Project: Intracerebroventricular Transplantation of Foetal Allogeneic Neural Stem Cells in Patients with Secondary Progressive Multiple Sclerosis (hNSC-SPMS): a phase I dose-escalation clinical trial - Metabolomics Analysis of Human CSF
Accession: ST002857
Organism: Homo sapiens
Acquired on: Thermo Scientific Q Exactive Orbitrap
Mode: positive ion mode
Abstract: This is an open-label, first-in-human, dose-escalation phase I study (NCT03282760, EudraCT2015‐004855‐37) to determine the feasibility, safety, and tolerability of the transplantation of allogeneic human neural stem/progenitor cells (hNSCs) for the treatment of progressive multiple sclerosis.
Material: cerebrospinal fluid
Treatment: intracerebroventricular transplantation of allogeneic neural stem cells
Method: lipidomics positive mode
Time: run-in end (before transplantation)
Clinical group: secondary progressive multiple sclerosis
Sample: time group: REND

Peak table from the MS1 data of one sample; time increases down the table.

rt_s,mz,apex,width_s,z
151,597.2232,1.0e5,6,-
151,563.1645,5.9e4,11,-
151,358.3079,5.8e4,6,-
151,841.1576,5.6e4,11,-
151,399.3466,3.2e4,6,-
151,228.1596,3.1e4,74,-
152,656.1948,2.4e5,6,1
152,651.1015,1.7e5,5,-
152,507.0663,1.5e5,5,-
152,491.0347,1.5e5,6,1
152,700.2520,8.6e4,8,-
152,579.1962,8.5e4,6,-
152,653.1005,8.3e4,6,-
152,319.2993,5.7e4,9,-
152,842.1561,4.8e4,6,-
152,187.1442,3.8e4,43,-
152,639.1623,3.7e4,6,-
152,190.0498,3.5e4,5,-
153,731.2453,2.6e5,6,1
153,772.2904,1.9e5,5,1
153,429.2400,1.6e5,11,1
153,651.1441,1.4e5,6,1
153,729.1503,8.9e4,5,-
153,436.3420,8.0e4,10,-
153,261.1484,8.0e4,10,-
153,912.1963,7.4e4,9,-
153,492.4049,7.2e4,9,-
153,840.1558,6.0e4,9,-
153,915.1947,4.5e4,5,-
153,329.0069,4.1e4,30,-
153,454.2927,4.0e4,5,-
155,703.5745,2.0e5,5,1
155,259.1904,5.3e4,9,-
155,697.0936,5.0e4,11,-
155,416.2149,2.7e4,9,-
156,521.1178,1.0e5,13,1
157,508.1898,5.0e4,5,-
158,790.2474,1.6e5,5,1
158,247.0040,8.7e4,57,-
158,806.5688,8.3e4,8,1
158,831.2747,7.3e4,5,-
158,312.3261,6.6e4,8,-
158,262.9817,5.8e4,57,-
158,412.0937,2.5e4,13,-
160,632.1925,1.4e5,27,-
160,647.1653,1.2e5,6,1
160,669.1543,1.1e5,8,1
160,596.1573,4.5e4,9,-
160,396.3948,3.5e4,9,-
161,321.3153,1.4e5,8,1
161,808.5839,5.0e4,8,-
161,670.2427,4.5e4,12,1
161,368.4252,4.4e4,10,-
161,250.1778,2.0e4,8,-
162,784.5842,2.0e5,5,1
162,419.3156,1.5e5,9,1
162,741.1954,1.3e5,5,1
162,797.1613,1.2e5,5,1
162,854.2292,8.7e4,8,-
162,804.2650,5.3e4,6,-
162,896.2558,3.1e4,8,-
162,297.2428,2.4e4,17,-
164,780.1901,1.2e5,9,-
164,344.9852,2.5e4,13,-
164,261.1308,2.4e4,55,-
164,521.1835,2.1e4,29,-
165,614.1639,4.5e4,12,-
165,552.1974,4.5e4,7,-
166,366.3733,1.0e5,14,1
166,746.1535,7.0e4,12,-
166,675.5438,6.2e4,7,-
166,747.1524,6.2e4,10,-
166,433.3316,4.1e4,12,-
167,786.6005,2.0e5,8,1
167,711.4944,1.4e5,7,1
167,803.2068,7.6e4,8,1
167,745.1534,7.4e4,10,-
167,810.6004,6.8e4,5,-
167,767.1354,5.9e4,26,1
169,701.5593,1.0e5,7,1
169,670.4677,4.4e4,7,-
170,912.1972,9.4e4,10,1
170,953.2237,7.9e4,8,1
170,505.4003,4.8e4,9,-
170,340.3576,4.5e4,8,-
171,447.3471,1.6e5,10,1
171,469.3292,2.3e4,5,-
174,685.1864,1.3e5,8,-
174,686.1849,1.3e5,8,1
174,756.5538,3.5e4,5,-
174,404.9929,1.7e4,12,-
175,595.1370,2.6e5,8,1
175,703.5751,1.9e5,8,1
175,790.2479,1.4e5,7,1
175,707.1689,1.1e5,9,1
175,831.2746,9.3e4,7,1
175,655.1947,8.5e4,8,-
175,563.0747,6.1e4,7,-
175,669.1778,4.3e4,5,-
175,657.1931,3.4e4,7,-
177,721.5069,1.9e5,7,1
177,806.5694,1.4e5,8,1
177,667.1766,1.1e5,7,-
177,664.4573,8.7e4,9,-
177,732.5533,7.8e4,5,-
177,142.0351,7.1e4,55,-
177,750.5589,6.3e4,7,1
177,739.5257,5.9e4,7,-
177,166.0516,2.6e4,46,-
177,185.1287,1.9e4,74,-
178,245.1412,9.5e4,53,-
178,780.5516,8.0e4,7,1
178,179.0766,7.2e4,53,-
178,804.5510,3.0e4,7,-
178,284.0467,2.7e4,35,-
178,183.0117,2.3e4,37,-
178,282.0136,2.0e4,23,-
178,459.2855,1.7e4,17,-
179,852.2293,1.8e5,7,1
179,893.2564,1.3e5,7,1
179,808.5847,9.1e4,8,1
179,221.0873,5.3e4,55,-
179,817.1935,4.4e4,5,1
179,394.3461,3.8e4,7,-
179,368.0716,2.2e4,25,-
179,305.1103,2.0e4,30,-
179,202.0562,1.9e4,29,-
179,285.2426,1.6e4,18,-
181,784.5846,2.7e5,8,1
181,1039.3154,1.3e5,7,1
181,998.2892,1.2e5,5,1
181,198.9892,3.2e4,39,-
181,319.0918,2.6e4,33,-
181,227.1061,2.4e4,42,-
181,222.0051,2.2e4,40,-
181,338.9682,1.8e4,9,-
182,347.1217,7.7e4,35,-
182,342.0714,7.7e4,37,-
182,383.0477,4.1e4,44,-
182,328.0910,2.9e4,34,-
182,206.0276,2.7e4,37,-
182,227.0564,1.9e4,12,-
182,198.0802,1.9e4,27,-
183,246.1372,1.1e5,56,-
183,734.5697,6.5e4,7,-
183,731.6065,5.5e4,7,-
183,158.0490,5.4e4,46,-
183,303.1140,4.1e4,29,-
183,551.5036,3.2e4,5,-
183,167.0486,3.0e4,47,-
183,219.0542,2.7e4,42,-
183,158.9726,2.5e4,54,-
183,187.0565,2.3e4,31,-
183,341.0012,2.0e4,34,-
183,320.0573,1.7e4,17,-
184,345.1248,2.7e5,37,-
184,810.6009,1.6e5,7,1
184,1073.3093,7.1e4,5,1
184,1072.3086,6.5e4,5,-
184,1113.3352,6.3e4,5,1
184,199.0757,3.3e4,52,-
184,180.9785,2.6e4,47,-
184,240.9865,2.4e4,30,-
184,187.0829,2.0e4,10,-
184,369.0675,1.8e4,13,-
186,260.1171,2.6e5,65,1
186,199.0014,8.2e4,65,-
186,367.0704,6.3e4,39,-
186,241.0361,6.2e4,58,-
186,185.0858,4.3e4,68,-
186,222.1242,4.0e4,58,-
186,322.9902,3.8e4,34,-
186,140.9858,2.7e4,63,-
186,186.0858,2.1e4,26,-
186,183.0481,1.8e4,17,-
187,205.1106,1.9e5,44,1
187,177.0436,1.9e5,48,-
187,303.0778,1.0e5,34,-
187,326.0938,9.5e4,39,1
187,319.0554,8.4e4,39,-
187,263.1343,7.0e4,55,-
187,223.1212,4.0e4,57,-
187,261.1551,3.6e4,51,-
187,176.9832,3.5e4,56,-
187,221.0988,3.3e4,52,-
187,325.0234,3.0e4,44,-
187,305.0751,2.8e4,31,-
187,202.1290,2.7e4,44,-
187,162.0666,2.4e4,38,-
187,744.5898,2.3e4,5,-
187,200.0233,2.1e4,29,-
187,246.1439,2.0e4,17,-
188,361.1023,1.4e5,37,1
188,219.0303,1.0e5,55,-
188,346.1262,9.2e4,38,-
188,301.0448,6.5e4,37,-
188,201.0974,4.4e4,40,-
188,216.0910,3.7e4,51,-
188,219.1443,2.6e4,42,-
188,300.0244,2.5e4,35,-
188,200.0345,2.3e4,34,-
188,610.1845,1.9e4,14,-
188,153.1024,1.8e4,47,-
190,788.6133,7.0e4,10,-
190,184.0570,4.3e4,39,-
190,258.9978,3.0e4,38,-
190,205.1172,2.6e4,40,-
190,377.0798,2.2e4,33,-
190,381.2978,2.1e4,50,-
190,348.1237,1.7e4,13,-
191,218.0702,1.2e5,68,-
191,158.0127,9.6e4,57,-
191,204.0902,6.6e4,52,-
191,680.4808,6.3e4,8,1
191,764.5743,5.7e4,7,-
191,177.0800,5.6e4,50,-
191,195.0542,3.8e4,51,-
191,139.9880,3.2e4,51,-
191,285.0667,2.7e4,31,-
191,205.0672,2.6e4,44,-
191,163.0636,2.6e4,43,-
191,161.0408,2.6e4,44,-
191,348.0988,2.2e4,23,-
191,277.0084,2.2e4,30,-
191,224.0980,2.1e4,27,-
191,568.5666,2.0e4,5,-
191,321.0535,1.7e4,8,-
192,721.5071,2.4e5,9,1
192,750.5586,1.1e5,8,1
192,263.1454,8.6e4,44,-
192,175.0644,7.3e4,48,-
192,304.0789,2.9e4,35,-
192,156.0333,1.6e4,17,-
194,203.0880,1.6e5,44,-
194,512.5042,6.6e4,8,-
194,345.0997,6.1e4,37,1
194,279.1119,3.1e4,44,-
194,217.1113,2.7e4,42,-
194,337.0578,1.8e4,18,-
195,279.1482,1.4e5,50,1
195,199.9992,1.3e5,65,-
195,550.6289,1.0e5,9,1
195,218.1066,8.4e4,47,-
195,235.1219,6.3e4,47,-
195,813.6842,4.3e4,5,-
195,279.1845,2.9e4,46,-
195,241.1229,2.9e4,47,-
195,303.0526,2.6e4,37,-
195,244.0608,2.6e4,44,-
195,201.1085,2.5e4,44,-
195,237.0647,2.1e4,38,-
195,222.0926,2.1e4,27,-
195,221.0447,2.1e4,42,-
195,161.0145,1.6e4,17,-
196,183.0617,5.9e4,52,-
196,586.5410,5.6e4,5,-
196,263.0918,3.1e4,47,-
196,277.1690,2.6e4,44,-
196,321.0803,2.6e4,29,-
196,317.0223,2.3e4,31,-
196,353.2667,2.0e4,61,-
196,177.0184,1.8e4,30,-
196,259.0967,1.5e4,35,-
196,314.2772,1.4e4,12,-
198,551.5037,6.5e4,7,-
198,260.1536,4.4e4,50,-
198,218.0325,4.1e4,56,-
198,205.0859,3.7e4,76,-
198,243.1191,3.3e4,48,-
198,239.1260,3.2e4,47,-
198,219.1270,2.8e4,42,-
198,323.0771,2.7e4,44,-
198,221.1599,2.5e4,42,-
198,266.1449,2.5e4,43,-
198,361.0775,2.1e4,27,-
198,228.0829,2.0e4,29,-
198,217.0750,1.8e4,22,-
199,540.5354,8.6e4,8,1
199,237.1011,6.4e4,66,-
199,247.1141,4.6e4,42,-
199,199.0392,3.7e4,51,-
199,200.9968,3.2e4,57,-
199,597.0111,3.0e4,53,-
199,203.0341,2.6e4,39,-
199,176.0232,2.5e4,46,-
199,694.9878,2.5e4,65,-
199,220.0278,1.6e4,9,-
200,237.1376,5.6e4,48,-
200,258.1380,2.3e4,42,-
201,579.5351,9.9e4,7,1
201,614.5722,8.9e4,7,1
201,619.5272,3.2e4,5,-
201,512.4160,1.5e4,14,-
203,568.5667,4.4e4,8,-
203,601.4872,3.1e4,30,1
203,279.1231,1.9e4,39,-
204,656.5827,4.0e4,7,-
204,475.1646,3.5e4,42,-
204,372.3194,1.7e4,14,-
204,141.9835,1.5e4,31,-
205,530.9821,7.4e4,66,-
205,642.6035,6.8e4,7,-
205,607.5663,6.6e4,7,-
205,515.0081,5.9e4,59,-
205,363.1567,4.2e4,73,-
205,612.9850,3.2e4,50,-
205,738.5918,3.1e4,21,1
207,647.4591,7.7e4,7,-
207,203.0628,2.6e4,43,-
207,221.1346,2.1e4,20,-
207,679.0142,2.1e4,5,-
207,238.0612,1.4e4,9,-
208,684.6135,4.2e4,5,-
208,1054.2980,3.1e4,7,-
208,596.5984,2.7e4,5,-
208,496.3405,1.9e4,22,-
208,665.5688,1.8e4,14,-
208,266.1198,1.8e4,37,-
208,457.1537,1.7e4,44,-
209,1128.3159,3.6e4,5,1
209,239.0758,2.8e4,37,-
209,424.2176,2.5e4,53,-
209,240.0757,1.8e4,18,-
211,660.6143,1.2e5,14,1
211,1203.3368,3.8e4,8,1
211,399.3469,1.9e4,77,-
211,202.0676,1.8e4,89,-
211,423.1781,1.6e4,10,-
211,171.1129,1.6e4,35,-
211,146.1177,1.4e4,53,-
212,284.9725,1.6e5,103,-
212,1202.3354,3.0e4,5,-
212,685.6363,2.8e4,17,-
212,712.6451,2.7e4,5,-
212,644.9327,1.9e4,29,-
213,433.0049,5.6e4,60,-
213,671.2438,1.5e4,22,-
213,144.1020,1.4e4,50,-
214,727.6821,6.8e4,21,1
214,674.6300,4.7e4,16,1
214,562.9297,2.8e4,51,-
214,628.9589,2.7e4,64,-
214,382.9496,2.3e4,37,-
214,136.9402,2.2e4,46,-
214,351.0016,1.7e4,43,-
214,255.1034,1.6e4,20,-
216,768.7075,6.8e4,7,-
216,382.1708,4.1e4,61,-
216,218.9434,3.4e4,52,-
216,699.6505,2.6e4,16,-
216,559.4941,2.6e4,74,-
216,657.6049,2.5e4,9,-
216,480.9267,2.2e4,91,-
216,809.6669,1.9e4,9,-
216,394.3462,1.6e4,70,-
216,551.5034,1.5e4,21,-
217,489.2252,9.8e4,98,-
217,400.1813,7.4e4,82,-
217,782.7234,5.1e4,7,-
217,804.7113,5.1e4,14,1
217,452.3948,1.6e4,39,-
217,679.0150,1.6e4,8,-
217,358.0667,1.3e4,12,-
218,769.6743,1.2e5,17,1
218,796.7390,7.7e4,7,1
218,964.7386,2.7e4,7,-
218,441.1899,2.1e4,47,-
220,810.7549,6.8e4,7,1
220,546.9560,5.4e4,103,-
220,822.7550,3.4e4,10,-
220,480.3231,3.1e4,100,-
220,531.2725,2.2e4,98,-
220,156.0422,1.8e4,14,-
220,570.1897,1.5e4,33,-
220,153.1024,1.4e4,12,-
221,381.1674,1.7e5,81,-
221,198.2047,1.0e5,95,-
221,824.7701,9.7e4,7,1
221,300.9465,7.9e4,57,-
221,448.9788,7.8e4,50,-
221,464.9528,5.3e4,59,-
221,850.7856,4.2e4,8,-
221,471.2146,3.9e4,70,1
221,876.8008,3.4e4,12,-
221,366.9757,3.3e4,56,-
221,453.2250,2.4e4,72,-
221,493.1010,1.5e4,9,-
221,285.2426,1.5e4,27,-
221,168.0374,1.4e4,40,-
222,441.2250,1.8e5,102,1
222,461.2900,1.2e5,95,-
222,968.7702,4.8e4,7,1
222,902.8167,4.1e4,7,-
222,838.7859,3.3e4,10,-
222,457.1368,1.9e4,35,-
222,904.8307,1.6e4,8,-
222,439.1883,1.3e4,13,-
224,852.8012,3.9e4,10,1
224,878.8159,2.1e4,8,-
224,416.0366,1.2e4,10,-
